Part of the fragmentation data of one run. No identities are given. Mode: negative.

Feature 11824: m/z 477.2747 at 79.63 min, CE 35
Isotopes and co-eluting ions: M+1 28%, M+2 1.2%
279.254 [999]
280.289 [221]

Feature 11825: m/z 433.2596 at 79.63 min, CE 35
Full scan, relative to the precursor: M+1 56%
145.062 [999]
152.962 [95]
162.869 [92]
255.090 [52]
287.234 [67]
387.143 [305]
404.954 [49]
415.340 [138]

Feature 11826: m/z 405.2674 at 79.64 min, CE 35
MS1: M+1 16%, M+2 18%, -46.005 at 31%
343.328 [103]
361.224 [101]
389.357 [999]

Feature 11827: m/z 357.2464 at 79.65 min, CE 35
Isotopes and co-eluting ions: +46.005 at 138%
201.112 [43]
299.264 [74]
323.242 [140]
339.264 [999]
341.408 [101]

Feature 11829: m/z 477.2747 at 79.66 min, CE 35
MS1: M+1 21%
279.277 [999]
280.280 [151]

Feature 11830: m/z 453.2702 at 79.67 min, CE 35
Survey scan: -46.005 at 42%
407.390 [999]
435.146 [69]

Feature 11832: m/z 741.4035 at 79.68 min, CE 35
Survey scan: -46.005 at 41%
433.796 [178]
477.465 [251]
565.383 [137]
571.525 [133]
599.329 [220]
601.130 [139]
639.211 [226]
667.567 [153]
669.300 [198]
670.238 [148]
677.479 [135]
695.263 [523]
697.667 [167]
704.542 [146]
709.409 [225]
718.933 [337]
723.301 [999]
735.620 [163]

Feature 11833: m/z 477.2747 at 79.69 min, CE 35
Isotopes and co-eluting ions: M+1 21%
279.286 [361]
280.284 [999]

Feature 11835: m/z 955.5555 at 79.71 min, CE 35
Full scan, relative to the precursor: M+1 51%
419.493 [637]
468.244 [766]
477.472 [349]
693.101 [335]
698.182 [567]
749.783 [412]
761.317 [999]
780.241 [659]
787.461 [621]
793.575 [184]
823.675 [241]
865.230 [256]
875.573 [70]
893.733 [430]
925.628 [658]
937.432 [611]
955.555 [663]

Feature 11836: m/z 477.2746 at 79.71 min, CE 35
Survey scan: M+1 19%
279.301 [344]
280.259 [999]
281.302 [121]

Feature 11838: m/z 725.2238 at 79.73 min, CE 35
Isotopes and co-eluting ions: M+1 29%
391.371 [42]
531.332 [999]
549.223 [43]
553.394 [80]

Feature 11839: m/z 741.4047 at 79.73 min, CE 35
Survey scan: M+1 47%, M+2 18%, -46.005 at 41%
449.416 [126]
463.415 [548]
485.381 [188]
505.653 [204]
515.173 [154]
573.015 [365]
597.171 [358]
622.422 [272]
638.376 [318]
657.436 [282]
666.346 [115]
673.505 [481]
680.005 [288]
695.377 [720]
696.729 [538]
702.153 [577]
711.862 [188]
723.253 [999]

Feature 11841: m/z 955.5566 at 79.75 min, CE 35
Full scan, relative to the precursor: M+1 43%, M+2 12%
397.207 [56]
477.337 [999]
541.658 [110]
625.439 [52]
725.221 [49]
826.623 [139]
853.986 [103]
881.476 [42]
909.074 [81]
911.657 [130]

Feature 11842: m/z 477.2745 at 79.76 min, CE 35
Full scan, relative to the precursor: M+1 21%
279.303 [345]
280.260 [999]
281.277 [112]

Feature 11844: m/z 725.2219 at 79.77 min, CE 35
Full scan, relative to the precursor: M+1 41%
517.307 [84]
531.327 [999]
549.296 [67]
553.520 [62]

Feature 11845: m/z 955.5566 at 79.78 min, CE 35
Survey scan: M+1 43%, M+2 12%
346.111 [85]
477.337 [142]
478.284 [137]
529.797 [378]
589.586 [47]
598.151 [193]
626.312 [617]
649.591 [100]
714.078 [407]
774.523 [72]
794.261 [208]
808.219 [182]
832.302 [347]
858.718 [120]
860.634 [999]
869.575 [42]
911.745 [51]
938.626 [61]

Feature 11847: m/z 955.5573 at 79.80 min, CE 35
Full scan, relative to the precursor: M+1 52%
476.337 [104]
477.442 [999]
599.599 [303]
624.181 [120]
635.392 [478]
675.283 [235]
677.444 [251]
763.508 [126]
835.295 [441]
859.735 [310]
883.388 [85]
893.778 [111]
919.432 [137]
923.089 [100]
934.956 [319]
936.869 [283]
937.776 [311]
938.866 [565]

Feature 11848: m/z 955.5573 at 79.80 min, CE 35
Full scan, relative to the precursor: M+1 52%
271.726 [66]
345.924 [62]
477.148 [346]
477.859 [340]
614.871 [273]
626.251 [936]
640.472 [211]
749.747 [109]
766.059 [171]
770.718 [86]
802.414 [47]
860.509 [999]
881.931 [63]
892.018 [552]
894.505 [200]
909.963 [53]
920.248 [407]
930.833 [156]

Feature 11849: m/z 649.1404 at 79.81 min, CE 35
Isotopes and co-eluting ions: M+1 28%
315.353 [58]
441.209 [60]
451.493 [55]
585.433 [48]
589.408 [103]
603.200 [60]
605.307 [999]

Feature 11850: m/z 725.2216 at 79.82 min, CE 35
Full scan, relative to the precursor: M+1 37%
517.400 [67]
531.261 [999]
553.225 [47]

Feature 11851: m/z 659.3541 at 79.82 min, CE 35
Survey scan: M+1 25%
290.966 [229]
293.236 [219]
351.093 [567]
391.285 [276]
477.461 [153]
485.072 [574]
564.226 [159]
575.346 [165]
583.059 [172]
595.025 [209]
612.589 [229]
613.285 [323]
615.149 [229]
623.182 [407]
627.299 [297]
628.446 [226]
637.921 [180]
641.379 [999]

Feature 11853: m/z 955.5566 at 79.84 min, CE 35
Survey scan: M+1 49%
345.906 [344]
477.448 [705]
553.392 [772]
576.214 [158]
590.639 [316]
626.303 [730]
692.619 [92]
702.143 [363]
756.633 [305]
839.292 [237]
858.341 [62]
860.679 [999]
888.597 [87]
920.101 [208]
936.166 [219]

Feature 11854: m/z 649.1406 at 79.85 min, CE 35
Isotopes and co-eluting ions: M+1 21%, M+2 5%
327.031 [55]
441.362 [72]
551.348 [81]
587.407 [62]
603.338 [232]
605.264 [999]

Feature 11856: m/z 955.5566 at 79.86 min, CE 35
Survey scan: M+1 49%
397.032 [136]
539.055 [83]
626.173 [110]
627.330 [95]
673.926 [77]
687.704 [144]
728.611 [43]
861.508 [999]
889.565 [135]
911.062 [83]
913.191 [162]
925.627 [492]
939.275 [364]
940.421 [55]

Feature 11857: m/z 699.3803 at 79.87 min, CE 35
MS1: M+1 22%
397.131 [74]
468.532 [77]
555.411 [74]
565.291 [48]
582.398 [44]
653.252 [999]
655.487 [41]
663.244 [54]
669.522 [84]
693.660 [86]

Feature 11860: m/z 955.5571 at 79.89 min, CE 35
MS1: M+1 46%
544.827 [146]
571.611 [66]
626.963 [286]
639.119 [87]
676.125 [77]
685.089 [169]
697.362 [41]
711.251 [44]
811.169 [42]
859.924 [246]
861.503 [999]
866.990 [54]
894.553 [59]
897.559 [53]
921.776 [359]
925.407 [111]
935.597 [118]
939.533 [83]

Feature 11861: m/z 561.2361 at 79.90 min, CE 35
299.178 [40]
329.268 [55]
399.467 [97]
425.419 [49]
477.313 [999]
515.262 [86]

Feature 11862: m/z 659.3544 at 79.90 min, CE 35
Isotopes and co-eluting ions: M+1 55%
234.984 [434]
279.236 [242]
309.177 [397]
319.325 [227]
341.165 [316]
477.444 [360]
480.748 [312]
500.454 [245]
543.239 [253]
544.581 [268]
555.000 [318]
591.312 [305]
605.515 [365]
613.393 [598]
615.176 [498]
626.861 [999]
640.502 [330]
641.812 [503]

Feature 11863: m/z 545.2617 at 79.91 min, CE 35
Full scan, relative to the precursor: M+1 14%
477.351 [999]
499.388 [56]

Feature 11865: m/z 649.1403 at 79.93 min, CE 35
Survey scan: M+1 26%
523.430 [41]
587.466 [55]
589.435 [55]
605.294 [999]
627.082 [44]
631.126 [152]

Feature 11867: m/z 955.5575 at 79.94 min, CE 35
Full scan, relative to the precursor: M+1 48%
415.140 [346]
478.293 [351]
479.414 [132]
607.458 [72]
626.771 [999]
661.254 [201]
662.999 [76]
677.426 [121]
735.100 [43]
757.053 [70]
759.104 [50]
851.734 [121]
861.402 [367]
899.287 [68]
913.727 [252]
939.570 [696]

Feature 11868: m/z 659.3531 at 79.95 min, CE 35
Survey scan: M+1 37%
260.795 [143]
287.162 [285]
385.357 [143]
407.470 [199]
477.355 [275]
509.110 [165]
513.304 [120]
571.879 [191]
575.410 [999]
582.966 [108]
595.331 [379]
596.150 [117]
597.047 [489]
613.284 [770]
615.359 [233]
623.311 [195]
641.206 [917]
641.938 [225]

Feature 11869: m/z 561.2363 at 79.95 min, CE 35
399.264 [43]
477.365 [999]
515.150 [65]

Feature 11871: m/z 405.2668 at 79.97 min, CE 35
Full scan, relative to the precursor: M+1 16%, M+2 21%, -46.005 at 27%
341.331 [217]
359.286 [999]
387.393 [120]

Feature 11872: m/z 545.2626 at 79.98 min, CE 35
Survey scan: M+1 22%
477.323 [999]
499.254 [47]

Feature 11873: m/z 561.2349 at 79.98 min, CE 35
325.116 [50]
329.344 [89]
399.337 [188]
425.445 [54]
477.420 [999]
515.403 [174]
525.711 [46]
543.240 [119]

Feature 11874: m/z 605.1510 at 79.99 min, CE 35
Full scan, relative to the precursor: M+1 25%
269.100 [999]
443.168 [49]
473.255 [361]
545.229 [382]
563.234 [581]

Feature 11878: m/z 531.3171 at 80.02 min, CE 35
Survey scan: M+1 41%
169.085 [182]
207.042 [999]
226.971 [156]
243.952 [246]
250.998 [176]
269.006 [176]
327.155 [140]
381.186 [508]
404.929 [323]
425.341 [416]
459.909 [189]
471.494 [365]
475.487 [294]
484.177 [199]
485.219 [879]
495.739 [759]
500.362 [268]
513.527 [554]

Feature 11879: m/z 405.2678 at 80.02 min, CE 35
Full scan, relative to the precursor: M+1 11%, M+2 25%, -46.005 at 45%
341.364 [346]
359.278 [999]
387.352 [120]
389.296 [43]

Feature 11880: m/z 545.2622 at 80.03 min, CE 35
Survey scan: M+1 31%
477.354 [999]
499.429 [43]

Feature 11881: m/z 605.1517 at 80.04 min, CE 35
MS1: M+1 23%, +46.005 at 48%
269.081 [937]
311.018 [64]
443.424 [65]
473.229 [302]
477.422 [40]
545.344 [372]
563.333 [999]

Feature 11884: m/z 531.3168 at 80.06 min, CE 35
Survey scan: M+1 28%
169.184 [137]
207.255 [415]
239.123 [136]
242.976 [200]
243.915 [197]
271.117 [140]
272.017 [185]
283.336 [141]
295.283 [248]
340.679 [117]
381.050 [502]
457.404 [199]
477.398 [332]
485.232 [136]
495.256 [999]
496.186 [892]
513.415 [127]
514.198 [315]

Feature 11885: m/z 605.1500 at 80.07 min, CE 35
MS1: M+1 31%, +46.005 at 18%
269.018 [999]
311.209 [40]
455.211 [43]
473.291 [355]
545.248 [238]
563.268 [694]

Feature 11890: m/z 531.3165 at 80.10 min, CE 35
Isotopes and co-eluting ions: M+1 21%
181.181 [225]
206.981 [999]
233.094 [183]
243.984 [120]
355.328 [216]
397.006 [113]
439.532 [186]
457.423 [493]
471.414 [125]
480.501 [164]
485.073 [459]
487.004 [368]
495.357 [97]
496.199 [425]
501.400 [291]
503.897 [244]
513.306 [72]
525.547 [129]

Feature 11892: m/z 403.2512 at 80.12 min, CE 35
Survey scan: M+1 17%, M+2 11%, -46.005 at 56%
339.323 [317]
357.331 [318]
359.331 [62]
385.109 [214]
388.101 [999]
389.062 [205]

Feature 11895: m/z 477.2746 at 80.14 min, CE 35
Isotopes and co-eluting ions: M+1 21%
279.285 [999]

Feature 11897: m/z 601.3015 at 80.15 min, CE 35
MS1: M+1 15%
293.278 [999]
317.267 [43]
339.008 [70]
381.327 [59]
391.153 [92]
414.330 [53]
479.349 [45]
527.057 [113]
554.607 [116]
555.256 [257]
556.378 [50]
558.225 [74]
563.127 [160]
583.040 [141]
584.071 [59]

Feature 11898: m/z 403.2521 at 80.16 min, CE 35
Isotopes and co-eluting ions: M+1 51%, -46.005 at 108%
289.166 [51]
357.167 [430]
385.181 [136]
388.091 [999]
389.140 [216]
401.296 [44]

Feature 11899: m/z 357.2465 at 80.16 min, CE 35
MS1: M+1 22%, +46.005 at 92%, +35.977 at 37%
229.228 [52]
313.366 [57]
323.169 [92]
339.363 [999]
341.243 [110]

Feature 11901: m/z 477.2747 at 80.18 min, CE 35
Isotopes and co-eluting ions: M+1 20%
279.267 [999]

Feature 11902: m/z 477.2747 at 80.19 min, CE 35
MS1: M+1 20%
279.293 [999]
280.288 [173]

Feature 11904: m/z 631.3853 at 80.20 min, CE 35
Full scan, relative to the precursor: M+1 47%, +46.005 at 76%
311.376 [49]
439.471 [56]
447.372 [68]
453.329 [58]
455.497 [999]
497.431 [88]
509.653 [596]
511.479 [51]
527.579 [46]
550.548 [63]
555.455 [871]
571.533 [92]
585.326 [145]
613.492 [551]

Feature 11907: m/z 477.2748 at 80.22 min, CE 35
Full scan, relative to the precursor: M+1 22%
279.267 [999]

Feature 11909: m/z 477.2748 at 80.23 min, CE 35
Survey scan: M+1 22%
279.303 [999]
280.269 [175]

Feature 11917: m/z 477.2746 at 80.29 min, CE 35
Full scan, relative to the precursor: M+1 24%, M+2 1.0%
279.256 [999]
280.305 [221]

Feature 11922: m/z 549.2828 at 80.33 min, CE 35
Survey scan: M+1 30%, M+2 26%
164.858 [221]
174.908 [93]
289.184 [149]
411.494 [550]
417.399 [156]
433.497 [172]
437.387 [412]
438.042 [230]
503.448 [350]
504.864 [425]
510.998 [84]
513.518 [327]
517.472 [153]
524.128 [465]
531.206 [999]
532.379 [93]
535.035 [83]
542.783 [159]

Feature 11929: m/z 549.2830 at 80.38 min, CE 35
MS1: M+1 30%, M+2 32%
196.141 [164]
235.270 [74]
242.288 [203]
367.786 [232]
391.302 [550]
403.361 [80]
425.017 [176]
435.262 [114]
437.422 [159]
448.242 [68]
453.494 [153]
485.536 [243]
487.491 [138]
503.198 [649]
505.283 [592]
513.617 [232]
515.310 [116]
531.464 [999]

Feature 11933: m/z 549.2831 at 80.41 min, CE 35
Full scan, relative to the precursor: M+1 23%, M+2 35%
277.064 [539]
355.843 [100]
389.310 [420]
432.197 [116]
433.494 [495]
448.457 [402]
450.180 [82]
465.034 [758]
476.103 [59]
482.164 [64]
513.254 [116]
521.121 [368]
530.282 [94]
531.244 [999]

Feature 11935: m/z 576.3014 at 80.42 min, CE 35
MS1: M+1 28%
173.920 [100]
228.195 [95]
251.094 [112]
370.077 [175]
375.179 [300]
392.198 [397]
468.424 [147]
472.340 [77]
475.887 [60]
480.361 [63]
518.513 [86]
520.246 [445]
530.359 [394]
532.569 [999]
538.404 [57]
540.327 [127]
557.627 [67]
558.384 [434]

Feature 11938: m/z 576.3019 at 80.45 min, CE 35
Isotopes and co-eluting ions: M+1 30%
243.957 [172]
285.110 [258]
341.134 [235]
343.000 [150]
391.273 [561]
445.347 [158]
485.144 [402]
515.397 [246]
530.126 [490]
531.407 [300]
532.274 [999]
538.415 [262]
540.160 [598]
545.281 [222]
549.028 [180]
558.413 [732]
561.150 [518]

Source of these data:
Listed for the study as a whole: Petroselinum crispum, blank sample
MS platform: LTQ-FT (Thermo Fisher Scientific)
This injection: organism: Petroselinum crispum; tissue: shoot; cultivar: Paramount; treatment: cultivation shelf grown, 15N labeled
Dataset: LC-MS analysis of parsley
